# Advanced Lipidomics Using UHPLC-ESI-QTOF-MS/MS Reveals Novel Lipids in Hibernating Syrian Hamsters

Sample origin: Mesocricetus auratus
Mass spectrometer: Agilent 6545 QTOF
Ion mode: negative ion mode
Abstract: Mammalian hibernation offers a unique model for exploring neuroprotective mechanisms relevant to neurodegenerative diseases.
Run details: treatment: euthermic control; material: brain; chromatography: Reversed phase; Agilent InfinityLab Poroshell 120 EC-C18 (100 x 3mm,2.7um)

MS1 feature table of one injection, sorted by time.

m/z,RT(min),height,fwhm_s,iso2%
797.527,7.97,1.2e3,9,-
846.505,7.98,1.7e3,8,-
981.582,7.98,1.5e3,10,-
638.265,7.98,9.6e2,8,-
1066.518,7.99,1.3e3,9,-
807.552,7.99,8.2e2,9,-
775.598,8.01,1.4e3,8,-
517.297,8.02,1.3e3,56,-
225.160,8.03,3.8e3,236,-
916.579,8.05,9.7e2,8,-
174.953,8.08,9.4e2,25,-
778.559,8.11,3.5e3,7,-
667.514,8.16,1.4e3,27,-
194.081,8.16,7.2e2,45,-
929.531,8.16,3.0e3,9,-
872.520,8.16,1.6e3,10,-
910.482,8.16,7.8e2,9,-
1092.534,8.17,1.4e3,9,-
849.505,8.17,1.2e3,9,-
1010.531,8.18,2.7e3,9,22
664.281,8.18,1.4e3,10,-
345.014,8.18,1.1e3,27,-
713.510,8.18,7.5e2,9,-
868.506,8.18,7.4e2,8,-
642.299,8.18,7.3e2,8,-
928.528,8.19,5.4e3,9,-
842.590,8.19,2.9e3,12,17
814.539,8.19,9.5e2,8,-
873.523,8.19,8.7e2,10,-
886.517,8.19,8.6e2,9,-
796.510,8.19,8.2e2,21,-
924.592,8.20,9.9e2,11,-
954.522,8.20,7.6e2,10,-
737.510,8.21,1.1e3,8,-
930.532,8.21,1.1e3,11,-
582.278,8.21,1.0e3,8,-
746.284,8.21,8.3e2,10,-
470.277,8.21,3.2e3,73,-
116.928,8.21,2.9e3,68,-
757.538,8.21,1.3e3,8,-
824.549,8.21,7.7e2,10,-
653.495,8.21,7.6e2,7,-
761.539,8.24,2.0e3,7,17
160.934,8.25,7.8e2,28,-
776.522,8.26,1.1e3,9,-
609.528,8.26,7.9e2,7,-
1006.008,8.29,1.1e3,29,-
778.540,8.29,1.0e3,6,-
183.004,8.30,1.1e3,28,-
172.830,8.30,9.4e2,11,-
608.525,8.31,1.5e3,8,-
180.975,8.31,1.4e3,26,-
427.017,8.31,9.5e2,15,-
168.971,8.31,4.4e3,70,-
305.022,8.31,2.3e3,59,-
942.005,8.31,1.0e3,76,-
837.547,8.32,5.2e3,31,-
228.938,8.32,1.4e3,16,-
176.948,8.32,9.0e2,74,-
934.589,8.32,7.8e2,8,-
387.025,8.33,3.0e3,62,-
887.566,8.33,3.0e3,6,20
847.556,8.33,1.0e3,8,-
439.320,8.33,8.3e2,17,-
551.011,8.33,8.1e2,27,-
593.019,8.34,2.0e3,29,-
715.973,8.34,1.7e3,83,-
170.832,8.34,9.5e2,12,-
347.010,8.35,2.5e3,68,-
167.975,8.35,1.5e3,54,-
143.991,8.35,1.3e3,14,-
116.972,8.35,1.3e3,13,-
182.970,8.35,8.1e2,34,-
799.011,8.35,7.3e2,14,-
146.967,8.36,1.4e3,14,-
848.548,8.36,1.0e3,9,-
511.016,8.36,2.2e3,29,-
469.026,8.36,1.9e3,61,-
147.004,8.37,1.9e3,31,-
675.021,8.37,9.1e2,27,-
804.575,8.38,4.7e3,10,14
188.959,8.38,9.0e2,8,-
180.939,8.38,8.1e2,52,-
870.523,8.40,7.7e2,12,-
878.601,8.41,4.7e3,9,-
788.524,8.41,2.3e3,8,-
102.964,8.41,1.3e3,13,-
822.526,8.41,8.9e2,8,-
740.522,8.43,3.7e3,11,15
913.579,8.43,1.8e3,7,-
861.594,8.43,1.5e3,8,-
481.425,8.44,2.9e3,31,-
519.282,8.44,1.2e3,54,-
509.375,8.44,1.0e3,13,-
792.552,8.45,1.0e3,8,-
860.591,8.46,2.7e3,9,-
768.554,8.46,1.2e3,10,-
394.317,8.46,1.0e3,31,-
912.523,8.46,1.7e3,9,-
600.288,8.46,1.6e3,8,-
704.273,8.46,1.5e3,9,-
914.583,8.46,8.6e2,8,-
622.270,8.47,2.2e3,9,-
926.504,8.47,7.7e2,9,-
682.291,8.48,1.6e3,9,-
892.473,8.48,1.1e3,11,-
850.497,8.48,8.9e2,9,-
1494.029,8.48,8.9e2,6,70
1516.010,8.48,8.6e2,6,56
992.520,8.49,4.2e3,9,21
866.590,8.49,3.4e3,17,-
831.496,8.49,1.7e3,10,-
278.185,8.49,1.2e3,9,-
764.294,8.49,1.1e3,9,-
844.490,8.49,1.1e3,9,-
786.276,8.49,9.8e2,11,-
1157.529,8.49,7.9e2,9,-
842.590,8.50,2.6e3,12,-
787.555,8.50,2.5e3,9,-
950.510,8.50,8.9e2,10,53
853.512,8.50,7.7e2,9,-
790.533,8.51,1.5e3,12,-
855.513,8.51,1.5e3,8,-
540.267,8.51,1.5e3,8,-
804.471,8.51,1.2e3,9,47
127.076,8.51,1.1e3,9,-
1018.516,8.51,1.0e3,10,-
139.022,8.51,7.6e2,21,-
1198.515,8.51,7.3e2,9,-
1074.523,8.51,2.8e3,9,19
451.328,8.51,1.3e3,73,-
1156.525,8.51,1.1e3,10,-
518.294,8.51,9.4e2,18,-
623.273,8.51,7.7e2,8,-
763.512,8.51,7.2e2,9,-
776.522,8.52,4.7e3,8,-
867.593,8.52,1.9e3,16,-
868.507,8.52,1.1e3,9,-
813.547,8.52,1.1e3,12,-
948.593,8.52,1.0e3,9,-
185.081,8.53,1.1e3,4,-
102.974,8.53,8.1e2,32,-
455.278,8.54,1.0e3,82,-
169.086,8.54,7.2e2,10,-
940.528,8.55,1.9e3,15,26
102.964,8.55,1.2e3,26,-
858.525,8.56,3.6e3,15,19
889.639,8.56,8.5e2,5,-
812.543,8.56,1.4e3,25,-
1022.531,8.56,9.8e2,13,-
1027.569,8.60,1.1e3,7,-
143.991,8.61,1.3e3,7,-
120.923,8.61,7.6e2,24,-
945.567,8.62,1.5e3,9,23
471.280,8.62,1.1e3,41,-
551.008,8.62,7.8e2,4,-
119.923,8.64,2.2e3,59,-
521.274,8.65,1.7e3,77,-
1100.538,8.67,1.6e3,11,-
830.488,8.67,8.0e2,9,-
857.514,8.68,1.4e3,13,-
482.298,8.68,1.0e3,36,-
839.594,8.68,7.6e2,4,-
870.506,8.69,8.3e2,11,-
936.534,8.70,5.7e3,11,22
962.527,8.70,1.0e3,10,-
1018.535,8.71,2.7e3,10,23
880.525,8.71,2.1e3,10,-
648.286,8.71,1.5e3,10,-
889.581,8.71,1.0e3,11,-
1101.543,8.71,8.3e2,12,-
781.561,8.72,4.1e3,8,-
903.568,8.72,2.7e3,7,-
1516.116,8.72,1.4e3,6,53
441.262,8.72,1.4e3,41,-
813.569,8.72,1.2e3,9,-
626.304,8.72,1.1e3,11,-
790.309,8.72,9.5e2,10,-
804.547,8.72,7.7e2,7,-
824.508,8.73,1.2e3,8,-
730.288,8.73,1.1e3,10,-
708.307,8.73,1.1e3,10,-
672.496,8.73,1.0e3,12,-
1020.774,8.73,1.0e3,8,-
468.282,8.74,4.6e3,33,-
874.534,8.74,3.0e3,7,32
988.592,8.74,1.9e3,9,-
967.613,8.74,1.4e3,9,-
1034.790,8.74,1.2e3,6,-
822.513,8.74,1.2e3,7,-
870.645,8.74,1.1e3,6,-
860.606,8.74,9.0e2,7,-
787.587,8.74,9.0e2,8,-
566.283,8.74,8.8e2,11,-
1068.773,8.74,8.2e2,6,-
902.565,8.75,4.7e3,7,-
788.586,8.75,3.9e3,7,19
827.601,8.75,3.4e3,7,-
842.610,8.75,1.2e3,5,-
768.580,8.75,1.2e3,7,-
443.259,8.75,1.1e3,73,-
1182.540,8.75,7.8e2,12,-
824.585,8.76,2.7e3,8,-
740.523,8.76,1.9e3,9,-
681.530,8.76,1.1e3,41,-
826.550,8.76,1.1e3,10,-
862.515,8.76,1.0e3,10,-
884.606,8.76,5.7e3,9,-
894.521,8.76,8.7e2,11,-
1112.583,8.76,7.3e2,8,-
115.920,8.77,1.8e3,59,-
906.589,8.77,1.6e3,9,-
847.529,8.77,1.5e3,8,-
966.609,8.78,2.7e3,8,-
904.617,8.79,1.8e3,11,-
928.528,8.79,1.2e3,9,-
582.368,8.79,9.9e2,57,-
846.525,8.80,2.9e3,9,-
132.922,8.81,1.1e3,28,-
352.998,8.81,8.4e2,26,-
429.013,8.82,1.1e3,23,-
101.933,8.83,2.4e3,73,-
830.519,8.83,2.2e3,14,21
912.521,8.84,1.0e3,16,-
551.011,8.84,7.4e2,9,-
239.065,8.85,1.7e3,8,-
941.003,8.88,4.7e3,100,-
497.436,8.88,7.2e2,10,-
616.429,8.89,1.2e3,6,-
618.428,8.89,9.5e2,8,-
728.521,8.89,8.9e2,11,-
130.943,8.89,7.8e2,10,-
622.270,8.90,1.4e3,7,-
668.455,8.90,1.1e3,7,-
926.510,8.90,7.4e2,7,-
1050.524,8.91,1.8e3,7,-
158.975,8.91,1.5e3,13,-
540.268,8.91,1.3e3,7,-
1116.259,8.91,1.2e3,6,87
820.775,8.91,1.1e3,6,-
780.471,8.91,7.4e2,10,-
968.521,8.91,2.6e3,7,22
621.523,8.91,2.1e3,8,-
696.486,8.91,1.6e3,7,-
704.273,8.91,1.0e3,6,-
669.458,8.91,1.0e3,9,-
682.291,8.91,8.7e2,8,-
1132.526,8.91,8.2e2,8,-
868.473,8.91,7.5e2,7,-
165.040,8.92,1.9e3,8,-
826.594,8.92,1.1e3,9,-
807.496,8.92,1.0e3,7,-
240.060,8.92,9.8e2,10,-
600.288,8.92,9.8e2,8,-
780.515,8.92,9.5e2,11,-
792.744,8.92,8.9e2,7,-
842.725,8.93,7.4e2,6,-
239.060,8.94,4.0e3,9,-
814.695,8.94,1.0e3,6,-
149.009,8.94,1.0e3,9,-
158.938,8.94,8.8e2,27,-
916.526,8.95,8.4e2,13,-
700.517,8.95,7.2e2,13,-
752.522,8.96,3.4e3,10,-
313.077,8.96,2.1e3,9,-
304.046,8.96,8.4e2,4,-
828.712,8.96,7.9e2,9,-
1453.109,8.96,7.2e2,8,-
698.512,8.97,5.5e3,13,-
131.034,8.97,1.2e3,41,-
831.505,8.97,8.0e2,3,-
976.603,8.97,7.8e2,7,-
1035.620,8.98,4.4e3,7,-
890.599,8.98,1.3e3,7,-
1057.601,8.98,8.0e2,8,-
872.538,8.98,7.9e2,13,-
815.606,8.99,4.3e3,8,12
1117.623,8.99,1.9e3,6,25
811.593,8.99,1.6e3,8,-
767.551,8.99,9.7e2,10,-
765.567,9.00,2.0e3,7,-
726.506,9.00,1.8e3,7,-
814.607,9.00,1.6e3,7,-
975.599,9.00,1.2e3,6,-
979.610,9.00,1.2e3,8,-
715.575,9.00,1.0e3,8,-
848.583,9.00,8.9e2,6,-
1520.209,9.00,8.4e2,5,-
893.597,9.01,2.2e3,8,26
897.609,9.01,1.7e3,7,-
644.501,9.01,1.1e3,7,-
624.503,9.01,1.0e3,5,-
847.569,9.01,9.0e2,8,-
1199.626,9.01,7.2e2,6,-
842.590,9.01,8.2e2,11,-
1061.613,9.01,7.2e2,7,-
775.548,9.02,5.6e3,9,14
1037.626,9.02,9.0e2,7,-
790.539,9.03,5.8e3,10,-
774.543,9.03,4.4e3,10,-
812.598,9.03,9.5e2,7,-
1521.211,9.03,8.0e2,6,-
199.097,9.03,7.3e2,16,-
813.570,9.04,7.6e2,8,-
1523.173,9.05,1.7e3,7,56
860.541,9.05,1.6e3,20,-
381.246,9.05,7.9e2,9,-
958.588,9.06,2.2e3,13,-
154.947,9.06,1.2e3,15,-
1605.175,9.06,1.0e3,6,44
1038.584,9.09,4.8e3,13,-
768.531,9.09,1.8e3,13,-
901.577,9.09,1.1e3,9,-
1121.589,9.09,1.1e3,12,-
718.538,9.09,1.0e3,10,-
1526.136,9.10,3.1e3,7,43
729.468,9.10,2.4e3,12,-
877.554,9.10,1.1e3,16,-
172.956,9.10,8.0e2,11,-
818.571,9.11,4.9e3,8,-
1608.139,9.11,1.6e3,7,43
850.533,9.11,1.3e3,13,-
639.567,9.11,1.0e3,19,-
772.563,9.11,8.1e2,8,-
972.558,9.11,7.8e2,11,-
817.573,9.11,1.5e3,11,-
899.576,9.11,7.7e2,12,-
796.554,9.12,1.3e3,11,-
1039.587,9.13,2.5e3,13,-
1482.088,9.13,2.1e3,8,-
896.559,9.13,1.7e3,14,-
770.529,9.13,7.7e2,13,-
890.556,9.14,8.1e2,11,-
983.580,9.15,7.6e2,9,-
833.452,9.16,1.6e3,14,-
811.471,9.16,9.6e2,12,-
1564.091,9.16,9.4e2,10,53
1484.094,9.16,9.4e2,9,-
856.528,9.16,2.5e3,12,-
914.540,9.16,1.0e3,10,42
978.564,9.16,8.9e2,15,-
897.564,9.16,8.8e2,12,-
868.607,9.17,4.2e3,15,18
768.598,9.17,2.9e3,9,17
1120.586,9.17,1.8e3,13,-
687.544,9.17,1.2e3,8,-
915.455,9.17,9.3e2,14,-
566.282,9.17,8.3e2,8,-
938.531,9.18,1.0e3,11,-
804.574,9.18,9.5e2,9,45
1076.539,9.18,9.1e2,10,-
846.507,9.18,8.0e2,11,-
994.536,9.19,2.4e3,9,26
760.527,9.19,2.0e3,12,-
950.611,9.19,1.1e3,14,-
648.286,9.19,1.1e3,7,-
806.488,9.19,7.4e2,6,-
912.533,9.20,4.9e3,9,-
151.995,9.20,1.8e3,11,-
888.622,9.21,2.0e3,8,25
831.591,9.21,9.0e2,10,-
628.549,9.21,1.1e3,8,-
974.532,9.22,1.2e3,9,-
626.303,9.22,7.5e2,11,-
810.525,9.23,5.3e3,10,-
102.974,9.23,9.3e2,7,-
892.529,9.24,2.3e3,10,-
495.441,9.24,9.4e2,27,-
951.613,9.24,8.8e2,13,-
813.606,9.25,2.2e3,8,-
1553.153,9.25,7.9e2,8,-
811.605,9.26,1.6e3,7,-
974.609,9.27,3.6e3,8,22
1056.612,9.27,1.5e3,7,-
812.603,9.28,4.8e3,8,-
725.531,9.28,2.9e3,23,-
791.597,9.28,1.1e3,6,-
806.529,9.28,8.9e2,6,-
840.579,9.29,3.7e3,9,29
1552.150,9.29,8.2e2,10,-
1057.615,9.30,8.7e2,6,-
772.590,9.30,7.5e2,9,-
854.726,9.31,7.9e2,11,-
582.525,9.33,1.2e3,10,-
740.522,9.34,1.2e3,10,-
924.589,9.34,7.4e2,18,-
843.589,9.35,2.0e3,15,-
846.791,9.35,9.1e2,10,-
647.539,9.35,3.0e3,12,-
794.548,9.35,2.9e3,21,-
608.524,9.36,2.0e3,8,-
609.526,9.36,1.3e3,8,-
840.710,9.36,9.9e2,9,-
859.551,9.36,8.8e2,17,-
868.741,9.36,7.3e2,8,-
646.551,9.37,8.3e2,8,-
601.497,9.38,2.5e3,11,-
796.546,9.38,1.2e3,16,-
798.581,9.38,9.7e2,10,-
590.512,9.38,9.1e2,11,-
